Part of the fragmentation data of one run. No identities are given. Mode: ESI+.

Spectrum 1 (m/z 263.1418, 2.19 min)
165.065; 100
246.114; 87
141.100; 69
217.126; 67
123.112; 66
106.048; 62
255.912; 59
120.092; 57
178.090; 57
149.095; 56
237.052; 56
104.053; 55
151.075; 55
209.114; 55

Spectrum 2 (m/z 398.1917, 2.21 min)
398.189; 100
167.068; 62
308.196; 44
290.192; 29
352.180; 29
223.087; 28
235.158; 24
302.112; 24
300.106; 23
209.108; 21
243.027; 21
286.168; 21
301.109; 21
264.150; 20

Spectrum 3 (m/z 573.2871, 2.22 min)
201.125; 100
106.052; 67
571.586; 59
470.699; 58
559.813; 54
271.106; 53
403.137; 51
269.155; 50
203.118; 49
435.156; 48
469.699; 48
565.580; 48
225.080; 48
232.004; 48

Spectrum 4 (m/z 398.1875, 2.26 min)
176.114; 100
396.672; 96
110.071; 94
157.038; 90
389.228; 86
238.170; 84
336.702; 84
345.129; 84
113.074; 83
139.046; 83
263.136; 83
372.976; 83
380.683; 83
394.170; 80

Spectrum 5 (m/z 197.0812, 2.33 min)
151.038; 100
197.083; 55
179.072; 48
125.059; 33
145.085; 28
152.044; 21
174.974; 19
179.110; 18
181.089; 16
154.130; 14
186.955; 14
151.080; 14
153.043; 14
183.059; 11

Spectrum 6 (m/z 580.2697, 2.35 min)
580.271; 100
433.199; 15
269.118; 14
181.095; 12
331.086; 11
577.254; 11
577.600; 10
278.131; 10
192.983; 9
286.183; 9
228.124; 9
318.203; 8
151.080; 8
286.150; 8

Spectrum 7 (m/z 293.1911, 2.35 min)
293.193; 100
123.118; 59
145.049; 52
202.106; 47
193.130; 44
228.115; 33
258.104; 32
275.143; 31
242.067; 29
203.098; 28
257.137; 27
188.142; 24
166.083; 24
214.026; 23

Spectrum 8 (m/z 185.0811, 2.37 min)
153.053; 100
185.083; 84
148.981; 69
123.083; 62
110.044; 61
95.085; 59
153.097; 55
143.072; 52
125.061; 51
143.998; 47
151.075; 47
152.064; 47
157.133; 44
170.058; 43

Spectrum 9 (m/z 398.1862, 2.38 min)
167.069; 100
168.074; 90
141.100; 54
345.133; 52
300.089; 49
168.106; 48
266.131; 47
185.092; 45
228.106; 45
268.181; 44
243.138; 42
104.108; 42
115.089; 42
352.194; 42

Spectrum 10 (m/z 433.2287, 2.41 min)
284.124; 100
302.134; 95
231.171; 44
303.137; 30
185.055; 26
433.228; 26
274.138; 22
159.113; 18
415.224; 16
285.129; 15
175.079; 14
416.208; 12
257.145; 11
203.066; 11

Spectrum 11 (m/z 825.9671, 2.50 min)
825.966; 100
744.685; 49
629.273; 48
199.053; 47
450.158; 41
326.149; 40
423.029; 40
520.620; 39
348.157; 39
236.963; 38
778.322; 38
269.896; 37
427.222; 37
798.876; 37

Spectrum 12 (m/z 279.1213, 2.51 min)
120.080; 100
279.122; 57
262.131; 26
244.126; 25
165.058; 23
171.049; 23
166.096; 22
259.063; 21
260.165; 21
121.100; 20
187.132; 19
243.122; 19
266.095; 19
170.968; 18

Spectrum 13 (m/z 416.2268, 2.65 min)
416.228; 100
202.112; 44
133.085; 35
201.123; 30
123.117; 25
216.124; 23
101.088; 20
283.177; 19
239.156; 17
413.237; 17
243.086; 16
145.050; 15
160.077; 15
132.098; 14

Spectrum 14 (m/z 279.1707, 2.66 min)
95.054; 100
140.141; 94
171.127; 90
217.121; 79
110.071; 78
231.109; 78
233.126; 78
235.039; 78
131.049; 76
232.120; 75
261.183; 75
161.105; 74
121.039; 71
178.072; 71

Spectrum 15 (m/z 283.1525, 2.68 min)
283.150; 100
202.108; 54
132.080; 42
273.106; 34
141.053; 33
190.124; 33
139.046; 30
218.115; 30
223.128; 29
265.138; 28
123.113; 27
213.111; 27
185.992; 24
144.089; 22

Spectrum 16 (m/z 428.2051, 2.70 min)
428.204; 100
228.115; 80
226.109; 75
165.170; 59
116.072; 53
205.132; 53
257.141; 53
404.490; 53
104.107; 52
184.075; 52
260.172; 50
425.775; 50
349.040; 48
124.999; 48

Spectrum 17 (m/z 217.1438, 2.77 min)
217.143; 100
143.107; 64
181.119; 61
163.112; 60
210.156; 58
87.044; 57
159.108; 55
181.087; 49
201.120; 48
180.096; 43
183.097; 42
97.100; 41
143.891; 35

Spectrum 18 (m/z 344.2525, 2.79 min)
213.160; 100
185.165; 63
246.186; 47
86.095; 38
211.081; 34
245.095; 28
207.081; 24
215.174; 23
205.043; 22
281.111; 22
215.151; 22
132.078; 21
290.108; 21
309.105; 21

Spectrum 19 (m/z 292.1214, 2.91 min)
122.028; 100
132.009; 70
203.075; 46
153.097; 44
275.233; 43
203.109; 42
193.138; 41
173.123; 39
181.050; 38
124.120; 37
104.998; 37
274.119; 37
239.162; 36
197.022; 35

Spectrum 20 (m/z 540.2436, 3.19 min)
177.089; 100
331.156; 66
221.119; 37
181.048; 29
538.054; 28
345.166; 26
192.080; 25
327.166; 25
199.058; 25
426.224; 24
497.731; 23
241.084; 22
211.070; 21
134.073; 20

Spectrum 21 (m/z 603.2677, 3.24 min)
415.165; 100
404.158; 45
381.238; 44
120.083; 43
416.165; 43
463.058; 40
361.113; 40
318.175; 39
197.056; 39
323.019; 39
180.082; 38
326.142; 38
181.050; 37
402.972; 37

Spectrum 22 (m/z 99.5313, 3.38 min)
83.401; 100

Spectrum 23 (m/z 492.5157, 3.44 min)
132.101; 100
86.097; 60
297.148; 33
253.095; 24
211.091; 20
217.082; 19
181.057; 19
401.218; 18
279.139; 18
453.500; 18
251.923; 17
145.052; 17
231.172; 16
190.089; 16

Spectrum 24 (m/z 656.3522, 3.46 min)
656.351; 100
181.053; 29
217.080; 27
132.103; 25
231.169; 24
433.228; 24
612.986; 23
607.326; 23
611.355; 22
632.684; 20
558.289; 20
367.205; 19
535.930; 19
343.192; 17

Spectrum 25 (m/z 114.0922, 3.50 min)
114.093; 100
83.049; 37

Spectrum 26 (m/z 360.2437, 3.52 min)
160.134; 100
327.213; 88
163.077; 75
125.099; 59
164.082; 56
193.093; 46
123.113; 42
177.129; 42
137.061; 41
142.087; 41
306.184; 41
323.198; 41
293.075; 40
232.074; 39

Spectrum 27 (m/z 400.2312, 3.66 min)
367.218; 100
323.041; 67
190.089; 60
376.077; 60
165.086; 58
139.077; 55
125.063; 53
363.239; 51
273.152; 50
344.233; 50
313.216; 50
151.109; 48
247.110; 48
97.063; 45

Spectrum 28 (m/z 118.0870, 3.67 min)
118.088; 100
93.779; 17

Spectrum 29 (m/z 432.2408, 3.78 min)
235.103; 100
316.136; 73
293.207; 68
131.088; 61
284.689; 59
311.210; 59
397.341; 59
416.265; 59
167.071; 58
173.112; 56
294.212; 56
163.115; 55
187.067; 55
295.188; 55

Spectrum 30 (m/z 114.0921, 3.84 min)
114.091; 100
114.060; 23

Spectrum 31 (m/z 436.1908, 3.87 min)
265.107; 100
167.067; 68
190.062; 64
401.161; 60
211.099; 48
383.154; 46
161.133; 44
177.095; 44
235.121; 42
193.087; 41
207.106; 41
323.130; 40
318.121; 40
161.097; 39

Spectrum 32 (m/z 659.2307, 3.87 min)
181.051; 100
433.155; 57
552.939; 55
240.098; 50
363.182; 45
648.041; 45
477.308; 44
656.285; 44
327.123; 43
89.060; 42
311.094; 40
643.378; 40
187.137; 40
233.171; 40

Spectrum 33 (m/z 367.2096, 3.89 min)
195.098; 100
183.105; 76
289.096; 51
267.160; 49
99.042; 44
177.160; 43
316.090; 40
333.173; 39
239.052; 39
111.032; 37
349.226; 37
191.074; 36
167.107; 34
267.992; 34

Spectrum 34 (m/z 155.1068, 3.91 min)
109.101; 100
119.086; 94
155.110; 83
95.086; 56
99.045; 56
96.094; 54
99.079; 53
120.092; 52
113.963; 44
135.948; 44
85.030; 43
136.115; 32

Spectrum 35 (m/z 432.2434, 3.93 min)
432.237; 100
209.117; 29
365.181; 26
107.084; 24
109.103; 24
193.157; 22
183.103; 22
225.071; 22
101.059; 21
203.120; 20
221.155; 20
138.129; 20
332.125; 20
121.098; 20

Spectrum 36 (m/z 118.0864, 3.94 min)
118.086; 100
99.077; 5

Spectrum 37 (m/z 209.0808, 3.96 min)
105.037; 100
153.094; 58
109.072; 52
191.060; 46
151.109; 40
99.047; 38
121.061; 38
175.094; 35
173.082; 33
182.121; 31
193.112; 27
93.858; 4

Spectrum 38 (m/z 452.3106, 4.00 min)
452.310; 100
406.303; 60
211.148; 53
417.320; 52
235.170; 50
448.813; 43
156.081; 41
279.068; 40
130.075; 40
296.152; 39
171.101; 37
133.103; 36
407.317; 36
437.901; 36

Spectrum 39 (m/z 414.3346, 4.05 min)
414.336; 100
181.045; 18
173.091; 16
191.068; 11
405.654; 10
227.131; 9
89.980; 9
141.091; 9
161.112; 9
189.139; 9
363.273; 9
161.095; 8
184.069; 8
98.968; 8

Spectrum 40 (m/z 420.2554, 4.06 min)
367.257; 100
351.253; 96
403.235; 83
98.066; 71
332.118; 69
315.084; 65
369.263; 65
169.089; 63
167.074; 62
386.215; 62
245.142; 61
159.133; 60
250.156; 60
269.178; 60

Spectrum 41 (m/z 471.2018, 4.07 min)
309.147; 100
469.275; 54
471.202; 51
469.236; 47
468.313; 43
151.072; 37
183.102; 37
235.076; 36
325.102; 36
241.075; 36
102.063; 35
112.087; 34
432.977; 34
157.086; 34

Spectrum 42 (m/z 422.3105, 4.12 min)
229.145; 100
351.254; 65
75.047; 61
281.138; 42
269.175; 41
230.149; 40
265.036; 40
119.081; 40
227.126; 40
173.117; 38
218.097; 38
178.085; 38
371.270; 38
336.152; 37

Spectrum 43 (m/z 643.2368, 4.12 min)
181.051; 100
417.156; 87
191.067; 80
225.077; 55
643.237; 55
263.090; 54
225.116; 52
636.630; 51
418.154; 50
358.207; 49
207.089; 46
176.141; 45
234.074; 45
594.215; 44

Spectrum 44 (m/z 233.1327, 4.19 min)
233.129; 100
205.097; 57
185.084; 47
91.056; 46
203.089; 45
193.113; 42
173.083; 36
179.065; 36
191.086; 33
178.075; 33
215.174; 30
155.084; 27
218.112; 23
231.115; 21

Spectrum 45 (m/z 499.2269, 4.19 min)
261.111; 100
262.110; 24
156.083; 15
245.170; 15
387.223; 14
195.104; 13
252.119; 13
483.351; 13
185.101; 12
173.127; 12
125.096; 11
113.063; 11
445.291; 11
479.280; 11

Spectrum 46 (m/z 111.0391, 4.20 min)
97.026; 100
100.035; 56
88.022; 48
87.003; 20

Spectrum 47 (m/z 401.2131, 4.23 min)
365.222; 100
383.210; 62
401.217; 53
351.257; 49
157.088; 44
282.128; 43
155.111; 41
125.097; 41
310.075; 39
160.049; 38
126.097; 37
331.225; 37
384.197; 35
384.286; 35

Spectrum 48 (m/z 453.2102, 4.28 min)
451.254; 100
309.163; 50
453.205; 41
139.051; 40
178.919; 38
262.244; 37
305.135; 36
149.102; 32
256.134; 30
122.032; 30
373.214; 29
399.142; 29
304.167; 29
406.311; 27

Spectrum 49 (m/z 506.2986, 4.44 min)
295.226; 100
181.127; 58
308.090; 54
111.081; 53
489.322; 53
270.909; 51
139.076; 50
453.347; 50
245.143; 49
293.166; 48
482.713; 48
137.107; 47
209.114; 47
301.154; 45

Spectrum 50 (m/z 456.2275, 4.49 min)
456.224; 100
437.269; 21
155.111; 17
158.154; 17
228.115; 16
238.109; 16
251.145; 16
396.236; 16
289.089; 15
183.099; 14
203.058; 14
191.107; 13
287.119; 12
98.984; 12

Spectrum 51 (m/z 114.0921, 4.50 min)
114.093; 100
111.996; 27
96.080; 24

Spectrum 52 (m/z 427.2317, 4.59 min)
427.234; 100
411.290; 22
288.174; 21
237.122; 19
183.104; 18
407.754; 18
412.251; 18
232.131; 18
147.041; 17
184.074; 17
137.068; 17
151.111; 17
231.139; 16
370.025; 16

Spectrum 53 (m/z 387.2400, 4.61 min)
211.131; 100
239.110; 65
212.169; 64
181.133; 61
153.095; 49
345.195; 49
369.234; 48
369.267; 48
207.138; 45
351.246; 43
253.177; 42
255.155; 39
340.161; 39
171.101; 38

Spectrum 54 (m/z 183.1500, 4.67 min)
156.135; 100
183.151; 59
159.974; 50
156.162; 34
125.094; 32
151.062; 31
95.052; 29
141.956; 28
137.068; 23
157.138; 23
146.998; 22
160.974; 18
113.961; 7
160.994; 7

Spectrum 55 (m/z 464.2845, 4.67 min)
245.143; 100
461.276; 97
456.986; 96
260.159; 91
150.104; 87
307.232; 86
402.222; 86
87.045; 84
222.155; 84
151.070; 83
171.101; 83
415.332; 83
462.365; 81
155.123; 79

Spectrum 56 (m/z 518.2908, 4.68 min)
120.079; 100
501.236; 96
125.063; 90
282.071; 90
280.884; 87
516.263; 86
368.978; 84
193.101; 83
324.181; 83
283.168; 80
483.989; 79
389.184; 77
151.109; 76
264.143; 76

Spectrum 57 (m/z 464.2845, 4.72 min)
167.107; 100
429.240; 84
120.893; 64
168.075; 61
430.258; 59
405.282; 58
97.098; 57
223.167; 57
426.294; 56
171.102; 54
403.183; 53
427.273; 52
99.047; 51
236.104; 51

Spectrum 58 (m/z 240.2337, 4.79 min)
163.073; 100
163.092; 63
109.097; 62
111.083; 60
195.126; 54
105.037; 53
183.172; 49
116.984; 46
172.994; 44
142.046; 42
240.237; 42
164.104; 40
196.135; 38
183.137; 28

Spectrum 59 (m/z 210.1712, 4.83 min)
100.099; 100
175.100; 46
134.015; 41
164.002; 37
151.043; 37
191.101; 35
165.139; 29
177.057; 29
82.065; 27
133.103; 27
149.054; 20
107.084; 18
156.861; 4

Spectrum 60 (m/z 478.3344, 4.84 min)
204.082; 100
478.337; 82
201.103; 77
313.212; 65
171.125; 61
313.096; 61
441.294; 61
451.246; 59
459.244; 58
352.133; 57
406.307; 57
235.167; 56
398.221; 54
366.155; 53

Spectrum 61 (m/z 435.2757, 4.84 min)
399.231; 100
226.924; 96
271.119; 96
107.086; 95
290.243; 95
425.691; 92
123.117; 88
195.140; 85
171.101; 84
253.140; 84
294.110; 84
183.016; 83
245.143; 81
139.052; 80

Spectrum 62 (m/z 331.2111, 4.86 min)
149.062; 100
189.114; 47
171.102; 42
125.099; 32
231.175; 21
243.141; 21
94.034; 21
81.081; 19
123.084; 19
139.109; 18
295.196; 18
126.102; 17
329.209; 16
279.226; 16

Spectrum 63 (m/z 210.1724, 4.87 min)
100.101; 100
198.145; 77
103.038; 67
149.060; 65
165.144; 63
192.114; 58
136.036; 57
105.043; 55
133.105; 46
193.143; 46
167.094; 44
168.944; 43
191.068; 38
123.077; 37

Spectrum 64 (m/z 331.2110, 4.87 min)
149.059; 100
189.112; 65
97.102; 63
279.191; 57
313.203; 55
126.099; 41
178.165; 39
169.066; 37
197.120; 35
279.247; 35
125.095; 34
183.148; 33
259.214; 33
293.197; 32

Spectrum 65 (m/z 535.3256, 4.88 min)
535.329; 100
535.318; 70
263.162; 49
533.319; 48
208.140; 47
461.259; 47
346.146; 43
499.297; 40
155.094; 38
268.184; 38
189.092; 37
225.077; 37
333.064; 36
369.017; 36

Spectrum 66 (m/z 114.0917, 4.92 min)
114.092; 100
108.620; 16

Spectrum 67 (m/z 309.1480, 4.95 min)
309.152; 100
162.068; 58
235.077; 42
171.079; 31
277.123; 31
255.111; 31
281.151; 31
229.084; 28
184.120; 27
91.056; 24
220.886; 24
216.096; 24
232.080; 24
179.089; 23

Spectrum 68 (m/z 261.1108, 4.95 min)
261.111; 100
201.106; 25
199.160; 22
123.084; 20
156.133; 20

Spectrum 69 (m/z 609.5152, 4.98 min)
294.240; 100
281.264; 25
193.121; 24
280.035; 24
607.379; 23
607.277; 22
295.241; 21
298.294; 20
407.209; 19
280.258; 19
549.364; 18
285.158; 17
350.204; 17
295.680; 17

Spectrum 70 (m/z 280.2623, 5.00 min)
278.189; 100
107.084; 98
108.096; 85
156.085; 85
223.104; 85
90.980; 80
233.074; 80
93.072; 76
263.249; 76
248.241; 74
96.086; 71
264.243; 68
114.101; 67
179.086; 67

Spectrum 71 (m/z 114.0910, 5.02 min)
114.093; 100
108.960; 18
86.962; 2

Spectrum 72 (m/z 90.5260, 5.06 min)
79.020; 100
88.023; 60
88.125; 32
88.089; 10

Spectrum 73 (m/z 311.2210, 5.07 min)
191.104; 100
175.137; 92
83.047; 90
275.204; 89
159.113; 83
230.137; 79
109.060; 77
151.114; 77
189.114; 77
237.113; 77
185.133; 73
127.077; 72
135.113; 70
210.964; 70

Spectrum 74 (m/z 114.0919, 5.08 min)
114.091; 100
114.065; 25
113.071; 23

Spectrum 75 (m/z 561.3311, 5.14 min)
561.331; 100
136.879; 61
229.170; 60
475.161; 58
373.209; 57
559.375; 56
391.227; 54
140.063; 52
177.086; 52
140.122; 51
363.148; 50
125.099; 50
165.124; 49
381.237; 49

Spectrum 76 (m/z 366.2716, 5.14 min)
366.273; 100
85.052; 56
156.083; 51
175.102; 45
129.088; 43
83.085; 41
110.072; 38
285.219; 38
349.300; 37
184.115; 35
167.063; 34
305.006; 34
299.122; 34
221.134; 33

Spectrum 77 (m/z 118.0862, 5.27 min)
118.087; 100
115.490; 22

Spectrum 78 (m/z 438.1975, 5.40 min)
438.199; 100
95.089; 14
211.148; 12
343.798; 12
227.095; 12
387.246; 12
436.299; 11
287.159; 11
357.165; 11
436.235; 11
274.946; 10
421.807; 9
411.299; 9
165.086; 8

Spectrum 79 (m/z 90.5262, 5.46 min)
88.022; 100
87.998; 53

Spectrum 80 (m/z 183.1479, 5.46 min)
183.145; 100
125.063; 62
162.007; 40
97.968; 39
157.140; 39
155.114; 38
156.138; 38
165.953; 37
142.962; 34
159.969; 31
177.979; 30
179.982; 29
103.966; 5
131.120; 5

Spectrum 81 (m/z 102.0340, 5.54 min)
88.024; 100
97.029; 50

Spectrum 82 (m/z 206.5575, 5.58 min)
105.035; 100
179.004; 50
188.136; 40
195.049; 38
161.994; 36
82.045; 35
204.054; 32
180.999; 27
100.994; 26
139.011; 26
160.995; 24
193.019; 21
198.019; 19
170.005; 18

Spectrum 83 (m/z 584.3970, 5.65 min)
284.190; 100
581.355; 77
337.104; 73
423.712; 64
270.200; 63
167.179; 58
390.213; 54
419.308; 53
417.210; 52
204.150; 51
383.909; 51
291.192; 49
295.188; 48
439.238; 47

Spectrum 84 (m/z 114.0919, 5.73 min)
114.093; 100
112.011; 22
93.020; 12
97.974; 2

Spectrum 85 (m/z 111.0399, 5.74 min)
88.023; 100
96.010; 65
79.018; 52

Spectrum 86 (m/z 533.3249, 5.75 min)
531.369; 100
245.163; 65
361.203; 65
173.117; 61
203.143; 59
497.287; 58
190.141; 56
137.886; 55
300.913; 55
372.270; 54
306.208; 53
337.109; 50
159.090; 49
208.106; 49

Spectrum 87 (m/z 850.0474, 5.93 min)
807.991; 100
850.054; 56
736.220; 54
171.109; 53
499.328; 53
249.908; 51
717.750; 50
185.120; 48
845.776; 48
603.355; 47
252.207; 46
369.261; 46
808.349; 46
113.061; 45

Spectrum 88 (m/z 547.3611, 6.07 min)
547.366; 100
189.163; 99
545.344; 67
95.075; 62
184.072; 52
488.786; 50
286.257; 48
277.106; 47
429.258; 47
155.111; 47
397.214; 47
203.183; 46
183.172; 45
491.003; 45

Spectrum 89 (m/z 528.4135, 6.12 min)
528.406; 100
511.390; 70
219.117; 62
133.088; 61
173.153; 49
111.079; 48
155.106; 46
149.061; 44
509.391; 44
355.150; 43
475.252; 43
514.334; 42
240.048; 41
511.328; 41

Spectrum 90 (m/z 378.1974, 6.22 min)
297.239; 100
334.844; 36
213.164; 34
163.074; 32
265.181; 32
376.214; 32
298.252; 32
309.141; 30
260.104; 29
298.259; 28
164.070; 27
251.157; 27
325.249; 26
150.138; 25

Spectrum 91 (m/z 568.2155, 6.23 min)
149.059; 100
193.085; 85
341.097; 44
385.136; 33
150.082; 30
150.059; 25
194.085; 24
252.090; 24
105.036; 23
95.048; 22
106.048; 22
533.383; 20
449.318; 19
343.112; 19

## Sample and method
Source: Homo sapiens
Instrument: maXis
Sample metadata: clinical group: healthy; method: C18 positive ESI, maXis Q-TOF; time: week 9; treatment: personal products resumed; material: skin swab, Foot
Project: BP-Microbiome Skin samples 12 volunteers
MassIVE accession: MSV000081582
